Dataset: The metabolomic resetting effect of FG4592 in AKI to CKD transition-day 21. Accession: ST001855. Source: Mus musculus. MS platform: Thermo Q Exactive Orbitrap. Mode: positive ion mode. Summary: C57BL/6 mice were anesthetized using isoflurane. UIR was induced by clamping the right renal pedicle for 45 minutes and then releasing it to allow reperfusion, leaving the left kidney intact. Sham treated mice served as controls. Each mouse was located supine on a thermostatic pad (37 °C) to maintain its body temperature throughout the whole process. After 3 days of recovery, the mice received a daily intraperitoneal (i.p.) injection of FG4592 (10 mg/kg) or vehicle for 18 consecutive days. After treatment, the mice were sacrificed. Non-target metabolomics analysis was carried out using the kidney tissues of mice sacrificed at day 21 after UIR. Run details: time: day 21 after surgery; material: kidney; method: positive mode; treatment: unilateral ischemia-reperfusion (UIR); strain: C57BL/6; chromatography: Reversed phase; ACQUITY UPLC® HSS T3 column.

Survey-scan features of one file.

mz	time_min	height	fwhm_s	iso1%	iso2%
293.2	0.52	1.3e6	3	-	-
97.5	0.52	9.7e5	5	-	-
275.2	0.52	6.2e5	3	-	-
165.1	0.52	3.4e5	4	-	-
113.0	0.56	3.5e6	26	-	-
115.0	0.56	2.8e6	11	-	-
140.0	0.56	1.6e6	5	-	-
157.0	0.56	1.5e6	7	16	-
84.1	0.56	1.2e6	6	-	-
126.1	0.56	9.5e5	5	-	-
114.1	0.56	8.7e5	5	-	-
143.1	0.56	5.5e5	7	-	-
99.0	0.56	5.0e5	24	-	-
125.1	0.56	5.0e5	5	-	-
153.0	0.56	4.4e5	7	-	-
123.0	0.56	3.8e5	5	-	-
112.0	0.56	3.7e5	8	-	-
195.1	0.56	3.6e5	4	-	-
139.1	0.56	3.5e5	5	-	-
168.0	0.56	3.1e5	8	-	-
139.0	0.56	2.9e5	5	-	-
183.1	0.56	2.9e5	5	-	-
193.1	0.56	2.9e5	5	-	-
98.0	0.56	2.3e5	6	-	-
159.0	0.58	3.9e6	40	11	-
172.0	0.58	3.4e6	11	21	-
144.1	0.58	3.3e6	7	-	-
151.1	0.58	2.7e6	7	-	-
129.1	0.58	2.4e6	12	-	-
90.1	0.58	1.8e6	34	-	-
83.1	0.58	1.8e6	8	-	-
146.1	0.58	1.1e6	7	12	18
110.1	0.58	9.1e5	28	-	-
138.1	0.58	8.4e5	10	-	-
86.1	0.58	7.7e5	40	-	-
112.1	0.58	6.8e5	27	-	-
98.1	0.58	5.6e5	30	-	-
228.0	0.58	5.6e5	11	-	-
140.1	0.58	5.6e5	7	-	-
196.0	0.58	5.3e5	7	-	-
99.1	0.58	5.2e5	7	-	-
111.0	0.58	5.1e5	8	-	-
143.0	0.58	4.7e5	7	-	-
158.1	0.58	4.7e5	45	-	-
183.1	0.58	3.5e5	4	-	-
195.1	0.58	3.1e5	7	-	-
122.1	0.58	3.1e5	11	-	-
96.0	0.58	2.9e5	43	-	-
139.1	0.58	2.6e5	18	-	-
124.1	0.58	2.5e5	7	-	-
181.1	0.58	2.4e5	33	-	-
194.1	0.58	2.4e5	23	-	-
214.0	0.58	2.2e5	7	-	-
128.1	0.61	2.8e6	4	-	-
116.1	0.61	1.6e6	18	8	-
130.1	0.61	1.4e6	6	-	-
127.1	0.61	1.4e6	7	-	-
136.1	0.61	1.3e6	7	-	-
90.1	0.61	8.7e5	46	-	-
158.1	0.61	5.9e5	11	-	-
107.1	0.61	5.4e5	6	-	-
125.1	0.61	4.7e5	6	-	-
224.1	0.61	4.4e5	10	-	-
99.1	0.61	2.9e5	7	-	-
134.1	0.61	2.2e5	10	-	-
144.1	0.63	2.4e6	8	-	-
146.1	0.63	9.4e5	32	13	20
136.0	0.63	5.6e5	10	-	-
113.0	0.63	5.1e5	34	-	-
155.1	0.63	3.5e5	28	-	-
237.1	0.63	3.2e5	10	-	-
168.1	0.63	2.8e5	23	-	-
162.1	0.63	2.7e5	14	-	-
211.1	0.63	2.2e5	10	-	-
171.1	0.65	2.4e6	8	10	7
151.1	0.65	2.4e6	6	-	-
199.2	0.65	1.2e6	10	10	-
194.1	0.65	1.1e6	13	22	-
88.0	0.65	4.7e5	17	-	-
156.1	0.65	3.6e5	6	-	-
185.0	0.65	2.8e5	8	-	-
137.1	0.65	2.7e5	10	-	-
187.1	0.65	2.5e5	10	-	-
188.1	0.65	2.2e5	16	-	-
205.1	0.68	2.6e6	12	-	-
128.1	0.68	2.5e6	14	-	-
111.1	0.68	1.1e6	30	-	-
166.1	0.68	9.5e5	30	-	-
131.0	0.68	8.0e5	38	-	-
140.1	0.68	5.4e5	13	-	-
237.2	0.68	4.8e5	5	-	-
125.1	0.68	4.4e5	41	-	-
140.0	0.68	3.8e5	22	-	-
171.1	0.70	2.4e6	8	10	7
151.1	0.70	2.2e6	10	-	-
114.1	0.70	1.0e6	46	-	-
160.1	0.70	4.9e5	46	-	-
125.1	0.70	4.1e5	11	-	-
163.0	0.70	3.9e5	30	-	-
182.1	0.70	2.5e5	18	-	-
